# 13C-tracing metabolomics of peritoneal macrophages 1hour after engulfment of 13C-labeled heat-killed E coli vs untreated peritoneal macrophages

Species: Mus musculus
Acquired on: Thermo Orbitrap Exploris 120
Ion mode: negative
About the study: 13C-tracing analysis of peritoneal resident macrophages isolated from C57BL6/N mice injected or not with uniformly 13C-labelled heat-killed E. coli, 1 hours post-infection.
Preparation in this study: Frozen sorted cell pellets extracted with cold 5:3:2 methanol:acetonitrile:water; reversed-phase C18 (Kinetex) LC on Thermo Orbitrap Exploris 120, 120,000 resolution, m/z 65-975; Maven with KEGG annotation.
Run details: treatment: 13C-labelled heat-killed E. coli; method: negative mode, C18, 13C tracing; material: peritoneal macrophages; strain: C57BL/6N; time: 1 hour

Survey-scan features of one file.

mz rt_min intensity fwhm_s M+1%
225.025 2.03 3.0e5 2 -
501.271 2.03 2.8e5 13 -
439.272 2.03 1.9e5 3 -
449.312 2.03 1.8e5 2 -
117.056 2.03 1.5e5 6 -
397.260 2.03 1.4e5 4 -
489.279 2.03 3.9e5 2 -
455.266 2.03 2.7e5 12 -
413.255 2.03 2.6e5 16 -
375.277 2.03 2.3e5 4 -
866.591 2.03 2.2e5 15 -
483.260 2.03 1.9e5 11 -
87.045 2.03 1.7e5 6 -
284.223 2.03 1.7e5 1 -
724.529 2.03 1.7e5 4 -
843.595 2.03 1.5e5 2 -
543.318 2.03 1.5e5 6 -
255.088 2.03 1.3e5 2 -
271.192 2.04 9.1e5 4 21
285.171 2.04 6.8e5 11 -
445.186 2.04 3.0e5 1 -
437.268 2.04 2.2e5 3 -
819.496 2.04 1.6e5 6 -
545.262 2.04 1.4e5 2 -
132.868 2.04 1.4e5 3 -
405.249 2.04 1.3e5 2 -
245.176 2.04 1.3e5 2 -
585.328 2.04 6.5e5 2 38
97.328 2.04 2.3e5 5 -
787.926 2.04 2.0e5 9 -
251.165 2.04 1.7e5 4 -
363.202 2.04 1.6e5 8 -
527.286 2.04 1.4e5 5 -
365.234 2.04 1.3e5 2 -
808.514 2.04 1.1e5 2 -
191.071 2.05 8.1e5 2 -
959.020 2.05 3.2e5 4 -
499.292 2.05 2.0e5 13 -
501.307 2.05 1.9e5 10 -
803.564 2.05 1.8e5 4 -
531.281 2.05 1.5e5 3 -
183.103 2.05 1.3e5 3 -
945.508 2.05 2.4e5 5 -
447.172 2.05 2.2e5 15 -
444.142 2.05 1.6e5 4 -
820.604 2.05 1.6e5 8 -
688.581 2.05 1.2e5 1 -
511.291 2.05 1.1e5 1 -
229.145 2.05 6.8e5 3 -
305.176 2.05 6.1e5 2 -
395.244 2.05 6.0e5 2 -
357.228 2.05 4.4e5 7 -
163.076 2.05 3.9e5 2 -
191.108 2.05 3.4e5 2 -
559.440 2.05 1.4e5 1 -
830.592 2.05 1.3e5 3 -
312.823 2.05 1.1e5 2 -
958.518 2.06 2.9e5 5 75
223.134 2.06 2.6e5 3 -
489.271 2.06 1.4e5 4 -
832.607 2.06 7.2e5 23 -
371.226 2.06 2.4e5 6 -
497.168 2.06 1.6e5 6 -
173.082 2.06 1.5e5 6 -
499.328 2.06 1.4e5 1 -
331.249 2.06 1.2e5 2 -
71.014 2.06 1.1e5 2 -
195.139 2.07 5.4e5 2 -
311.117 2.07 3.3e5 10 -
443.265 2.07 3.0e5 9 -
431.265 2.07 2.2e5 11 -
101.061 2.07 2.1e5 8 -
427.270 2.07 2.1e5 15 -
487.291 2.07 2.0e5 14 -
303.145 2.07 1.2e5 1 -
366.164 2.07 4.9e5 13 -
97.328 2.07 3.1e5 2 -
389.237 2.07 2.9e5 13 -
373.260 2.07 2.2e5 7 -
515.323 2.07 1.5e5 9 -
843.595 2.07 1.3e5 5 -
371.171 2.07 1.3e5 2 -
358.232 2.07 1.2e5 3 -
429.180 2.08 9.4e5 11 -
835.533 2.08 6.3e5 12 -
443.196 2.08 5.9e5 14 -
295.192 2.08 2.3e5 5 -
774.528 2.08 2.0e5 8 -
571.313 2.08 1.7e5 3 -
231.087 2.08 1.4e5 1 -
339.218 2.08 1.4e5 6 -
439.234 2.08 1.2e5 3 -
297.207 2.08 7.7e5 2 28
357.247 2.08 6.2e5 18 -
367.161 2.08 5.3e5 13 -
804.577 2.08 4.2e5 14 -
435.278 2.08 3.4e5 15 -
421.263 2.08 3.1e5 14 -
375.309 2.08 2.4e5 3 -
387.275 2.08 2.1e5 12 -
409.261 2.08 1.6e5 2 -
557.297 2.08 1.6e5 3 -
267.197 2.08 1.5e5 1 -
425.291 2.08 1.4e5 3 -
207.139 2.09 6.2e5 2 -
371.138 2.09 4.7e5 12 -
457.281 2.09 3.4e5 4 -
776.544 2.09 2.4e5 13 -
295.228 2.09 1.8e5 2 -
403.271 2.09 1.8e5 3 -
445.200 2.09 1.8e5 1 -
471.296 2.09 1.7e5 14 -
531.318 2.09 1.2e5 2 -
169.123 2.09 6.0e5 3 -
383.244 2.09 2.8e5 7 -
389.255 2.09 1.9e5 11 -
431.184 2.09 1.6e5 1 -
778.559 2.09 1.6e5 6 -
325.166 2.09 1.5e5 2 -
481.302 2.09 1.2e5 2 -
330.265 2.10 5.6e5 2 23
419.283 2.10 4.7e5 12 -
405.268 2.10 3.3e5 11 -
817.579 2.10 2.6e5 18 -
503.163 2.10 2.0e5 13 -
457.211 2.10 1.8e5 3 -
443.302 2.10 1.8e5 9 -
391.270 2.10 1.8e5 9 -
316.249 2.10 1.8e5 2 -
527.253 2.10 1.7e5 3 -
762.525 2.10 1.6e5 5 -
419.152 2.10 6.7e5 17 -
449.174 2.10 4.6e5 2 -
415.270 2.10 2.6e5 4 -
353.233 2.10 2.2e5 6 -
343.231 2.10 2.2e5 10 -
371.066 2.10 2.1e5 2 -
744.546 2.10 1.6e5 4 -
199.170 2.10 1.6e5 5 -
358.250 2.10 1.2e5 3 -
371.244 2.10 1.0e6 3 25
383.175 2.10 8.8e5 12 -
389.331 2.10 3.9e5 4 -
421.148 2.10 3.1e5 8 -
375.277 2.10 3.0e5 4 -
369.265 2.10 2.9e5 6 -
303.182 2.10 1.3e5 2 -
529.302 2.10 1.3e5 2 -
355.249 2.11 3.3e5 2 -
154.064 2.11 2.7e5 1 -
429.286 2.11 2.5e5 7 -
385.296 2.11 1.8e5 9 -
523.294 2.11 1.6e5 2 -
734.497 2.11 1.5e5 6 -
485.312 2.11 1.4e5 3 -
392.292 2.11 1.3e5 4 -
561.401 2.11 8.7e5 2 43
167.144 2.11 6.2e5 1 -
443.142 2.11 5.6e5 18 -
403.252 2.11 4.2e5 14 -
359.262 2.11 2.7e5 9 -
631.516 2.11 2.5e5 2 -
343.177 2.11 2.2e5 4 -
483.297 2.11 1.9e5 5 -
788.428 2.11 1.7e5 7 -
237.099 2.11 1.2e5 2 -
329.233 2.12 6.8e5 3 -
243.160 2.12 5.6e5 2 -
97.328 2.12 4.1e5 3 -
253.181 2.12 3.6e5 5 -
367.249 2.12 3.2e5 2 -
513.307 2.12 1.6e5 4 -
499.328 2.12 1.6e5 4 -
85.029 2.12 1.5e5 5 -
136.893 2.12 1.2e5 3 -
415.198 2.12 1.2e5 3 -
311.223 2.12 8.5e5 6 22
366.168 2.12 5.3e5 12 -
194.082 2.12 4.6e5 2 -
277.181 2.12 4.1e5 1 -
297.171 2.12 2.3e5 2 -
698.513 2.12 2.1e5 4 -
329.161 2.12 2.0e5 8 -
445.281 2.12 1.8e5 10 -
201.113 2.12 1.8e5 5 -
293.176 2.12 1.5e5 2 -
420.153 2.12 1.4e5 3 -
375.166 2.12 9.9e4 2 -
312.823 2.13 1.9e5 6 -
555.318 2.13 1.6e5 6 -
822.578 2.13 1.5e5 6 -
71.014 2.13 1.4e5 4 -
439.270 2.13 1.4e5 3 -
433.245 2.13 1.3e5 2 -
307.078 2.13 1.3e5 1 -
389.292 2.13 8.7e5 8 -
93.021 2.13 1.8e5 8 -
354.203 2.14 2.0e5 11 -
309.207 2.14 2.0e5 12 -
399.312 2.14 1.8e5 2 -
329.270 2.14 1.8e5 3 -
764.524 2.14 1.6e5 6 -
305.161 2.14 1.3e5 2 -
83.025 2.14 1.8e5 4 -
253.145 2.14 7.8e5 2 -
406.307 2.14 2.1e5 13 -
373.187 2.14 2.0e5 8 -
779.590 2.14 1.1e5 2 -
590.446 2.15 3.4e5 2 -
488.895 2.15 9.6e5 2 -
474.879 2.15 8.2e5 2 -
464.315 2.15 6.0e5 4 -
282.928 2.15 2.9e5 1 -
280.931 2.15 2.7e5 1 -
569.333 2.15 1.8e5 4 -
403.271 2.15 1.5e5 2 -
490.892 2.16 7.5e5 2 -
318.905 2.16 7.5e5 2 -
316.908 2.16 6.5e5 2 -
486.898 2.16 5.9e5 1 -
343.249 2.16 5.1e5 2 -
476.876 2.16 4.6e5 1 -
492.889 2.16 4.2e5 1 -
320.902 2.16 3.6e5 1 -
323.223 2.16 3.1e5 2 -
412.173 2.16 2.9e5 8 -
472.882 2.16 2.7e5 2 -
219.088 2.16 2.7e5 7 -
478.873 2.16 2.6e5 1 -
839.487 2.16 2.5e5 1 -
464.851 2.16 1.7e5 1 -
91.022 2.16 6.1e5 1 -
378.250 2.16 3.8e5 2 -
524.278 2.16 3.5e5 2 -
599.508 2.16 2.5e5 1 -
790.596 2.16 2.3e5 14 -
267.197 2.16 2.1e5 8 -
819.496 2.16 2.0e5 6 -
303.145 2.16 1.8e5 4 -
493.866 2.16 1.8e5 1 -
575.417 2.16 1.7e5 1 -
439.307 2.16 1.7e5 3 -
199.170 2.16 1.7e5 2 -
229.145 2.16 1.6e5 5 -
273.207 2.16 1.5e5 2 -
351.217 2.16 1.3e5 2 -
867.595 2.16 1.2e5 2 -
83.050 2.17 8.7e5 2 -
351.231 2.17 6.5e5 2 -
367.223 2.17 6.5e5 13 -
127.040 2.17 6.4e5 2 -
368.219 2.17 3.9e5 13 -
385.260 2.17 3.9e5 3 -
339.254 2.17 3.4e5 2 -
698.513 2.17 1.8e5 1 -
731.569 2.17 3.9e5 1 56
375.278 2.17 3.6e5 4 -
459.327 2.17 3.4e5 4 -
593.391 2.17 3.3e5 3 -
848.629 2.17 3.0e5 11 -
346.260 2.17 2.6e5 1 -
303.182 2.17 2.5e5 2 -
485.312 2.17 2.4e5 4 -
665.449 2.17 2.2e5 1 -
65.275 2.17 2.1e5 1 -
840.576 2.17 2.0e5 16 -
465.318 2.17 2.0e5 3 -
378.302 2.17 1.7e5 4 -
165.041 2.17 1.5e5 6 -
237.099 2.17 1.1e5 3 -
389.322 2.18 9.5e5 4 -
183.139 2.18 6.3e5 2 -
347.262 2.18 5.8e5 17 -
194.176 2.18 3.7e5 1 -
241.217 2.18 3.7e5 12 -
405.286 2.18 2.7e5 13 -
433.263 2.18 2.0e5 8 -
417.286 2.18 1.6e5 2 -
135.971 2.18 1.6e5 2 -
497.168 2.18 1.6e5 4 -
409.262 2.18 1.4e5 3 -
871.522 2.18 4.5e5 1 -
602.446 2.18 3.4e5 1 -
427.306 2.18 2.6e5 7 -
779.590 2.18 2.5e5 5 -
359.244 2.18 2.2e5 18 -
549.364 2.18 2.1e5 2 -
283.155 2.18 1.7e5 2 -
818.592 2.19 8.8e5 24 -
417.268 2.19 8.1e5 18 -
500.279 2.19 7.3e5 2 -
611.037 2.19 4.1e5 1 -
618.485 2.19 3.6e5 5 -
763.588 2.19 2.9e5 9 -
466.310 2.19 2.3e5 3 -
339.236 2.19 4.9e5 17 -
612.404 2.19 2.6e5 11 -
441.322 2.19 1.9e5 4 -
597.021 2.19 1.9e5 1 -
816.576 2.19 5.0e5 16 -
653.358 2.19 3.5e5 7 -
134.047 2.19 3.5e5 4 -
586.532 2.19 2.4e5 8 -
791.563 2.19 2.4e5 5 -
843.595 2.19 2.3e5 6 -
331.140 2.19 2.0e5 9 -
352.202 2.20 7.3e5 14 -
645.532 2.20 6.9e5 2 55
509.261 2.20 4.2e5 10 -
537.310 2.20 2.8e5 1 -
441.286 2.20 2.7e5 3 -
579.412 2.20 2.6e5 2 -
677.449 2.20 2.4e5 14 -
413.166 2.20 2.4e5 10 -
93.824 2.20 1.7e5 19 -
269.176 2.20 1.4e5 1 -
91.305 2.20 1.2e5 5 -
617.482 2.20 9.4e5 9 -
747.566 2.20 7.5e5 26 -
97.328 2.20 6.1e5 25 -
833.611 2.20 4.7e5 24 -
381.195 2.20 4.1e5 3 -
313.181 2.20 3.8e5 2 -
93.501 2.20 3.6e5 1 -
407.283 2.20 3.2e5 8 -
302.234 2.20 2.5e5 1 -
418.271 2.20 2.1e5 15 -
780.592 2.20 2.0e5 5 -
457.211 2.20 1.9e5 5 -
515.414 2.20 1.8e5 1 -
864.575 2.20 1.6e5 5 -
359.171 2.20 1.4e5 1 -
343.267 2.21 6.7e5 19 -
687.579 2.21 6.6e5 10 45
227.202 2.21 5.0e5 13 -
847.523 2.21 4.7e5 2 46
451.291 2.21 4.4e5 10 -
616.462 2.21 4.1e5 2 52
369.301 2.21 3.2e5 2 -
223.028 2.21 3.0e5 2 -
612.386 2.21 1.8e5 8 -
227.129 2.21 1.6e5 7 -
225.113 2.21 1.4e5 1 -
405.304 2.21 9.0e5 17 -
702.597 2.21 7.2e5 13 -
611.402 2.21 6.9e5 7 -
444.406 2.21 2.7e5 4 -
343.228 2.21 1.8e5 2 -
843.483 2.21 1.8e5 3 -
738.540 2.21 1.8e5 4 -
587.379 2.21 1.6e5 3 -
383.280 2.22 8.0e5 2 -
804.612 2.22 5.2e5 21 62
421.299 2.22 4.9e5 9 -
579.358 2.22 4.8e5 13 -
792.576 2.22 3.2e5 3 -
412.171 2.22 3.0e5 17 -
842.592 2.22 3.0e5 19 -
802.560 2.22 2.5e5 21 -
521.397 2.22 2.3e5 14 -
406.263 2.22 1.8e5 1 -
242.176 2.22 1.5e5 5 -
295.228 2.22 7.0e5 2 -
450.297 2.22 5.0e5 8 -
239.165 2.22 2.6e5 4 -
844.607 2.22 2.2e5 8 -
527.253 2.22 2.1e5 29 -
337.239 2.22 1.9e5 5 -
824.578 2.22 1.8e5 1 -
213.186 2.22 1.8e5 5 -
357.228 2.22 1.1e5 3 -
743.543 2.23 8.8e5 14 -
283.228 2.23 6.1e5 2 27
362.282 2.23 5.4e5 15 -
819.595 2.23 4.4e5 21 -
375.280 2.23 3.8e5 3 -
253.217 2.23 3.2e5 12 -
597.368 2.23 3.2e5 12 -
469.292 2.23 2.8e5 9 -
287.223 2.23 2.7e5 2 -
357.265 2.23 1.8e5 7 -
539.326 2.23 1.5e5 3 -
830.590 2.23 1.3e5 2 -
593.390 2.23 1.3e5 2 -
454.274 2.23 5.9e5 23 -
471.264 2.23 5.2e5 23 -
611.384 2.23 4.7e5 7 -
90.946 2.23 4.5e5 1 -
917.427 2.23 4.4e5 1 -
429.333 2.23 4.3e5 3 34
378.294 2.23 3.6e5 15 -
365.204 2.23 2.7e5 10 -
345.283 2.23 2.4e5 16 -
363.185 2.23 2.1e5 8 -
516.454 2.23 1.9e5 2 -
351.196 2.23 1.6e5 2 -
536.406 2.23 3.3e5 6 -
387.294 2.23 3.2e5 6 -
604.462 2.23 2.2e5 1 -
389.345 2.23 1.9e5 7 -
